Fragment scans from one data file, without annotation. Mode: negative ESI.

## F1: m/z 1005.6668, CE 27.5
421.3116:92 439.3220:45 441.3422:22 455.3167:40 457.3327:38 475.3423:36 485.3273:40 489.3221:122 501.3221:999 502.3253:109 503.3375:425 504.3413:33 505.3531:21 517.3167:33

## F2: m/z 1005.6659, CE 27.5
421.3108:41 423.3289:77 455.3161:64 457.3331:76 469.3320:990 470.3346:93 483.3106:127 485.3273:100 487.3427:45 499.3069:42 500.3123:38 501.3220:999 502.3248:135 503.3377:332

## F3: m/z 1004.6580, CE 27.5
78.9590:55 224.0699:20 277.2171:174 278.2200:21 468.3209:21 469.3315:72 485.3269:78 486.3307:121 487.3423:999 488.3462:79 502.2936:362 503.2971:59 1004.6614:24

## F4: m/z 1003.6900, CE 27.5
393.3184:31 423.3272:26 467.3164:97 485.3271:999 486.3303:131 487.3409:26 502.2937:23 503.2941:20 517.3542:399 518.3558:26

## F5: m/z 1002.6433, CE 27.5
71.0502:26 78.9590:48 277.2171:171 467.3163:143 485.3269:999 486.3309:89 502.2938:343 503.2968:28

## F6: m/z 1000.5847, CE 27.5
75.9367:643 229.0901:999 523.0586:692 718.9785:874 738.5435:804 770.0836:786

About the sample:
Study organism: Rosa multiflora
Instrument: Q Exactive
Data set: Reference metabolome of Rosa multiflora, several tissues, redundant spectra removed
